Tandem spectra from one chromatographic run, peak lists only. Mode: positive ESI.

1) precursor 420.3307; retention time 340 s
INTENSE, > 30 %: 420.3311 | MODERATE, 10–30 %: 118.0835, 120.0665, 144.0664, 162.0731, 355.1340, 356.3185, 366.3048, 402.3190 | FAINT, ≤ 10 %: 89.0594, 102.0547, 189.0652, 195.1796, 235.1695, 337.1263, 339.1495, 385.1923, 405.2255

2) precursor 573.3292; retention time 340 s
INTENSE, > 30 %: 125.0930, 147.1179, 149.0621, 171.1016, 227.1274, 250.1533, 267.1572, 374.7079, 399.2308, 401.2109, 407.2129, 413.2330, 415.2291, 437.2742, 539.3198, 556.3191, 571.2777, 571.3268

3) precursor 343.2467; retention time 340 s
INTENSE, > 30 %: 95.0865, 107.0873, 117.1387, 125.0959, 126.0238, 151.1167, 169.1196, 184.0771, 232.1125, 239.1802, 247.1345, 272.1355, 277.0903, 297.1061, 307.2276, 332.6510, 341.3579, 343.2467

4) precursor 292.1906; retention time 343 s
INTENSE, > 30 %: 160.0771, 178.0913, 292.1876 | MODERATE, 10–30 %: 99.0684, 107.0838, 121.0677, 122.1024, 127.1130, 131.0850, 137.1383, 143.0939, 160.1266, 265.1367, 273.1925, 274.1842, 275.2072, 279.1225, 281.1523

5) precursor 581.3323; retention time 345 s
INTENSE, > 30 %: 579.3202, 581.3279 | MODERATE, 10–30 %: 93.0754, 98.0619, 164.9778, 267.1718, 305.2413, 309.1717, 335.2240, 393.2168, 393.2734, 394.2556, 409.2260, 416.2813, 565.3374 | FAINT, ≤ 10 %: 99.0467, 278.1636, 507.3544

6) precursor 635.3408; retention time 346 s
INTENSE, > 30 %: 633.3478, 635.3416 | MODERATE, 10–30 %: 83.0502, 149.1034, 165.0902, 217.1279, 249.1109, 271.1625, 307.1824, 319.2262, 335.2165, 336.2176, 337.2376, 409.2188, 434.2657, 449.2375, 475.2204, 633.3970

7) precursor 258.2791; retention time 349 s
INTENSE, > 30 %: 129.0540, 258.2792 | MODERATE, 10–30 %: 86.1069, 89.0585, 97.0643, 105.0752, 109.1033, 111.0805, 113.0947, 113.1349, 127.0781, 147.0641, 152.1188, 186.1029, 211.2074, 239.2073, 240.2724, 256.2978

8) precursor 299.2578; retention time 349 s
INTENSE, > 30 %: 95.0877, 97.1043, 117.0914, 119.0902, 137.1319, 143.1011, 163.1559, 173.1584, 225.2046, 239.2580, 257.1440, 257.2466, 263.2331, 263.2657, 277.2823, 281.2177, 281.2529, 287.1474

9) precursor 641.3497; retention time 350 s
INTENSE, > 30 %: 123.1172, 125.0660, 171.1042, 209.1553, 227.1283, 228.1318, 261.1347, 299.1897, 324.2527, 328.2061, 335.2449, 397.2160, 408.3289, 415.2321, 416.2446, 453.2479, 454.2602, 623.3442

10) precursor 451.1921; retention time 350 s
INTENSE, > 30 %: 123.1150, 149.1301, 199.1699, 240.9883, 261.1861, 282.2801, 351.1284, 352.1298, 369.1418, 392.1533, 403.1192, 405.1608, 423.1705, 426.1347, 428.1749, 435.3616, 446.1763, 447.1723

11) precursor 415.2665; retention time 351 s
INTENSE, > 30 %: 415.2666 | MODERATE, 10–30 %: 396.3140, 413.2597 | FAINT, ≤ 10 %: 89.0632, 130.0889, 134.0986, 135.1158, 153.0939, 158.0815, 177.1312, 197.0980, 219.1715, 229.1238, 312.2765, 320.3306, 398.3517, 399.2609, 413.3175

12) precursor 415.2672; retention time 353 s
INTENSE, > 30 %: 415.2678 | MODERATE, 10–30 %: 141.0667, 150.1418, 158.0755, 165.0901, 200.1463, 213.1883, 227.1600, 326.0596, 342.2518, 352.1458, 352.2875, 354.6647, 390.7071, 391.7451, 396.3050, 398.3183, 412.2053

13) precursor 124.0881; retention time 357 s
INTENSE, > 30 %: 124.0876 | MODERATE, 10–30 %: 80.0166, 83.0592, 91.0269, 113.9653

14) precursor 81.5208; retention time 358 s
INTENSE, > 30 %: 79.0203

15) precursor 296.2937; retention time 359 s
INTENSE, > 30 %: 296.2937 | MODERATE, 10–30 %: 91.0554, 257.2501, 280.2330 | FAINT, ≤ 10 %: 83.0846, 121.1027, 123.1212, 151.1530, 169.1661, 193.0828, 200.1265, 233.2437, 235.2091, 239.2353, 252.1350, 255.1428, 261.2311, 279.2369

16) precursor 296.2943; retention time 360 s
INTENSE, > 30 %: 296.2942 | MODERATE, 10–30 %: 257.2458 | FAINT, ≤ 10 %: 93.0678, 112.1265, 123.1202, 149.0937, 153.0939, 153.1308, 155.0755, 173.0774, 239.2432, 255.2295, 277.1850, 277.2120, 279.2285, 279.2589, 280.2317, 294.2143

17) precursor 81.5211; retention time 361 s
INTENSE, > 30 %: 79.0194, 79.5195

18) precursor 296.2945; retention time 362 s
INTENSE, > 30 %: 296.2960 | MODERATE, 10–30 %: 169.1615, 213.1592, 239.2279, 257.2454 | FAINT, ≤ 10 %: 95.0885, 97.0683, 109.0997, 139.0563, 139.0753, 159.1219, 167.1399, 170.1761, 182.8573, 237.1817, 243.2076, 251.0534, 256.1536

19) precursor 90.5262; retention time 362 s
INTENSE, > 30 %: 79.0190, 88.0262, 88.0735, 89.0031 | MODERATE, 10–30 %: 81.0567 | FAINT, ≤ 10 %: 79.0574

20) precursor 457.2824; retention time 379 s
INTENSE, > 30 %: 133.0874, 195.1242, 196.1248, 377.3281 | MODERATE, 10–30 %: 98.1053, 109.0991, 199.1247, 205.1640, 255.1430, 307.2000, 311.1675, 329.2553, 358.2794, 363.3070, 377.2601, 455.1931, 455.3181, 455.3510

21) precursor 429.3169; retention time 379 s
INTENSE, > 30 %: 429.3186 | MODERATE, 10–30 %: 113.0589, 121.0678, 136.0951, 181.1223, 187.1503, 189.1638, 221.1864, 225.1630, 245.2195, 309.2780, 314.1625, 333.3006, 349.1269, 372.2341, 393.1632, 395.3342, 418.0925

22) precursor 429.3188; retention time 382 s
INTENSE, > 30 %: 429.3192 | MODERATE, 10–30 %: 94.0736, 95.0867, 135.1182, 137.1361, 151.0967, 154.0992, 171.1059, 175.1375, 257.2240, 296.2435, 300.2708, 315.1782, 333.3000, 335.2926, 408.2249, 411.3572, 427.3531

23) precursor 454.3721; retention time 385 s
INTENSE, > 30 %: 283.1766, 284.1779, 377.3283, 454.3697 | MODERATE, 10–30 %: 95.0905, 107.0736, 133.0856, 134.0901, 177.1138, 187.1495, 195.1231, 239.1507, 322.2156, 346.2317, 378.3264, 437.2933, 437.3421, 452.2821

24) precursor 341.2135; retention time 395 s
INTENSE, > 30 %: 91.0556, 301.1392, 341.2137 | MODERATE, 10–30 %: 117.0742, 159.0154, 171.0175, 179.1425, 212.0910, 223.0856, 279.2324, 285.1567, 302.1404, 308.2566, 322.2442, 323.2608, 326.2710, 339.2025, 339.2428

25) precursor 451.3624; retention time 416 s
INTENSE, > 30 %: 89.0610, 283.1764, 451.3573 | MODERATE, 10–30 %: 97.1075, 113.0588, 133.0870, 153.0890, 174.1382, 177.1127, 195.1436, 251.1322, 257.2473, 258.1429, 265.1724, 341.1982, 355.2377, 449.2859, 449.3109

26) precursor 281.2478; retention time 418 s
INTENSE, > 30 %: 111.1175, 121.0993, 125.1303, 129.0919, 135.1173, 137.1332, 141.1648, 147.1161, 149.0193, 149.1313, 150.0261, 155.1399, 197.1567, 221.1982, 242.2467, 245.2298, 263.2365, 281.2438

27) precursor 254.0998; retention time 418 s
INTENSE, > 30 %: 87.0440, 172.0959, 173.0999, 254.1000 | MODERATE, 10–30 %: 101.0611, 123.1151, 155.1399, 164.0624, 165.0672, 174.0990, 175.1550, 187.1187, 194.0807, 210.1543, 235.2032, 237.1432, 238.1116, 244.1094

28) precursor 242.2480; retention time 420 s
INTENSE, > 30 %: 85.1045, 99.0843, 113.1350, 114.1374, 125.0838, 143.1060, 173.1324, 174.1016, 225.1809, 227.1391, 242.2455 | MODERATE, 10–30 %: 141.1601, 160.0940, 183.0806, 183.1775, 186.1003, 190.1275, 225.0824

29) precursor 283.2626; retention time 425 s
INTENSE, > 30 %: 95.0856, 99.0783, 111.1167, 113.1369, 120.0831, 125.1304, 135.1180, 139.1524, 149.1380, 153.1527, 187.1755, 199.1713, 247.2437, 248.2419, 254.1876, 265.2514, 267.2668, 283.2595

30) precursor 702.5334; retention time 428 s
INTENSE, > 30 %: 133.0844, 702.5334 | MODERATE, 10–30 %: 89.0622, 95.0884, 111.0763, 117.0899, 177.1150, 181.1006, 253.2567, 309.1854, 323.1974, 363.2481, 433.7766, 452.3256, 685.5015, 697.4122, 699.4331, 700.4315

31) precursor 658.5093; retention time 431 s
INTENSE, > 30 %: 658.5087 | MODERATE, 10–30 %: 135.1003, 177.1163, 221.1359, 417.3176, 451.3318, 467.3158, 607.3851, 641.4811, 656.4379 | FAINT, ≤ 10 %: 89.0616, 133.0862, 234.1432, 335.1917, 623.4088, 645.4545, 655.4510, 656.3337

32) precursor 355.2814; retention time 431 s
INTENSE, > 30 %: 355.2809 | MODERATE, 10–30 %: 100.0762, 150.1393, 247.1501, 311.2514, 331.3031, 332.3041 | FAINT, ≤ 10 %: 110.1063, 113.0778, 147.0833, 162.1403, 165.1642, 171.0147, 186.2305, 206.1074, 243.1751, 245.2193, 323.6766

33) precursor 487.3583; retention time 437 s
INTENSE, > 30 %: 487.3601 | FAINT, ≤ 10 %: 99.0803, 133.0865, 135.1181, 187.1485, 195.1333, 233.1526, 250.1596, 286.8611, 289.1046, 315.1726, 317.2849, 391.3352, 449.3415, 468.4081, 469.3235, 471.3718, 485.3256

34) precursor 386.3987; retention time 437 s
INTENSE, > 30 %: 296.3296, 368.3907, 386.3959 | MODERATE, 10–30 %: 83.0918, 95.0846, 109.1031, 200.1687, 219.1096, 249.1795, 251.0880, 251.9046, 283.2630, 295.2410, 338.3742, 341.2851, 345.7102, 369.3909, 384.3351

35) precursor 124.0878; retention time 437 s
INTENSE, > 30 %: 124.0871 | FAINT, ≤ 10 %: 104.0283, 107.0570, 109.0367

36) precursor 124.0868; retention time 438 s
INTENSE, > 30 %: 124.0875 | FAINT, ≤ 10 %: 104.0303

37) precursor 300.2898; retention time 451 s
INTENSE, > 30 %: 300.2924 | MODERATE, 10–30 %: 83.0864, 93.0658, 97.0671, 107.0830, 111.1192, 112.1159, 115.1121, 125.1364, 135.1204, 151.1470, 156.1368, 169.1299, 183.1830, 219.2096, 245.2256, 281.2454, 291.1736

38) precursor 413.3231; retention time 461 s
INTENSE, > 30 %: 413.3228 | MODERATE, 10–30 %: 81.0351, 81.0735, 115.0800, 394.3577, 395.3130, 396.4156, 397.3406, 411.3687 | FAINT, ≤ 10 %: 95.0876, 106.0125, 165.1682, 175.1179, 213.0951, 273.1813, 275.2762, 393.3457, 411.3129

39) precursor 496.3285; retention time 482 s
INTENSE, > 30 %: 133.0852, 254.1053, 496.3315 | MODERATE, 10–30 %: 90.0659, 108.0714, 113.0613, 188.1063, 211.1149, 221.1349, 243.1276, 278.2164, 285.1429, 373.3506, 455.3622, 486.3431, 493.8169, 494.5256, 494.5628

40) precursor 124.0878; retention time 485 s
INTENSE, > 30 %: 124.0877 | FAINT, ≤ 10 %: 97.0799, 107.0651

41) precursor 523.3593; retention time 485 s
INTENSE, > 30 %: 523.3604 | FAINT, ≤ 10 %: 119.0895, 128.0829, 179.1075, 227.1267, 245.1381, 259.1080, 271.3159, 283.2634, 293.1713, 358.2711, 465.3556, 466.3640, 489.3999, 507.3897, 520.3885, 521.1552, 521.3468

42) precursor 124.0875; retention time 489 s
INTENSE, > 30 %: 124.0871 | FAINT, ≤ 10 %: 115.9645

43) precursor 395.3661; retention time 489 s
INTENSE, > 30 %: 201.1608, 395.3637 | MODERATE, 10–30 %: 91.0571, 105.0689, 109.1258, 131.0867, 133.1027, 149.1333, 159.1134, 161.1322, 171.1158, 175.1548, 202.1647, 215.1726, 287.2762, 297.2607, 325.2876, 326.2887

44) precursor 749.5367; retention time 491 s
INTENSE, > 30 %: 749.5358 | MODERATE, 10–30 %: 747.5222 | FAINT, ≤ 10 %: 99.0842, 133.0851, 152.1187, 173.1164, 175.1363, 187.1537, 227.1447, 275.7150, 278.1201, 343.8788, 391.2559, 435.3304, 515.3352, 617.4551, 745.9719, 746.5862

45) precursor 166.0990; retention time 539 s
INTENSE, > 30 %: 124.0868, 166.0988 | MODERATE, 10–30 %: 111.0595, 148.0776 | FAINT, ≤ 10 %: 84.0459, 121.1420, 123.0862, 125.0704, 125.0859, 135.0441, 149.0669, 151.0150

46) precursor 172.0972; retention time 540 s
INTENSE, > 30 %: 87.0453, 130.0933, 132.0804, 154.1015, 156.9850, 172.0947

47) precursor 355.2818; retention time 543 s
INTENSE, > 30 %: 355.2840 | FAINT, ≤ 10 %: 109.0761, 124.0875, 168.1000, 188.9068, 211.1121, 216.9199, 217.1923, 238.1360, 262.0254, 271.1232, 283.1726, 291.0854, 293.2024, 309.6892, 338.3424, 340.3126, 353.2284

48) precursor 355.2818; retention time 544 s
INTENSE, > 30 %: 355.2829 | MODERATE, 10–30 %: 146.0940, 156.0697, 158.9765, 165.1029 | FAINT, ≤ 10 %: 113.0799, 146.9362, 241.1118, 254.1213, 285.2975, 289.1384, 307.0952, 310.1931, 311.1602, 312.1745, 335.1357, 338.3314, 353.3778

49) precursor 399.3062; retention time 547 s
INTENSE, > 30 %: 399.3086 | MODERATE, 10–30 %: 105.0711, 117.0526, 141.1080 | FAINT, ≤ 10 %: 101.0590, 148.9795, 167.1270, 175.0076, 196.1055, 207.2105, 243.2185, 294.1493, 296.3013, 343.3116, 359.3033, 371.1988, 397.2968, 397.3300

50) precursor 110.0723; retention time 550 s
INTENSE, > 30 %: 99.5119, 106.0147, 108.5184, 110.0734

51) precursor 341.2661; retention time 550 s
INTENSE, > 30 %: 341.2670 | MODERATE, 10–30 %: 116.9710, 124.0853, 129.1021, 137.0965, 156.9900, 186.1084, 199.1855, 218.0985, 240.0850, 240.2329, 271.9815, 301.1427, 309.1717, 326.2570, 338.2839, 339.2829, 339.3385

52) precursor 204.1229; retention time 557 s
INTENSE, > 30 %: 88.0796, 101.0602, 144.1089, 204.1266 | MODERATE, 10–30 %: 87.0476, 108.0757, 123.0776, 130.0816, 133.9721, 143.9682, 145.9644, 149.0695, 160.1041, 161.0664, 162.1044, 164.0956, 164.1465, 188.1017

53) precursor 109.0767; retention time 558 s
INTENSE, > 30 %: 109.0760 | MODERATE, 10–30 %: 108.0816

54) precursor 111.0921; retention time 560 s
INTENSE, > 30 %: 111.0930 | MODERATE, 10–30 %: 100.0172

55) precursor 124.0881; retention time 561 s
INTENSE, > 30 %: 124.0880 | FAINT, ≤ 10 %: 108.0798, 115.9648, 116.9710

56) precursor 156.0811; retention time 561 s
INTENSE, > 30 %: 156.0808 | MODERATE, 10–30 %: 96.0798, 97.0840, 112.0612, 138.0899 | FAINT, ≤ 10 %: 115.9691, 151.8518

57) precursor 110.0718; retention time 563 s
INTENSE, > 30 %: 110.0717 | MODERATE, 10–30 %: 83.0575

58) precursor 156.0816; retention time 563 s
INTENSE, > 30 %: 156.0825 | FAINT, ≤ 10 %: 100.1121, 148.0809, 154.0104

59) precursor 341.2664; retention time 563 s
INTENSE, > 30 %: 341.2686 | MODERATE, 10–30 %: 110.0730, 111.0430, 149.1351, 177.1260, 199.1184, 216.9209, 227.0793, 256.8192, 282.1535, 294.1695, 296.1340, 297.2161, 301.1453, 301.2189, 303.1126, 339.2575, 339.3401

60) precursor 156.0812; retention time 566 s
INTENSE, > 30 %: 156.0814 | MODERATE, 10–30 %: 113.0727 | FAINT, ≤ 10 %: 114.0629, 114.0916

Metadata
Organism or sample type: Homo sapiens
MS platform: maXis
Preparation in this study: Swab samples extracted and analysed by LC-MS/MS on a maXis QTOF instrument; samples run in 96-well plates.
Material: skin of right hand
Study: Amazon skin and environmental samples
Repository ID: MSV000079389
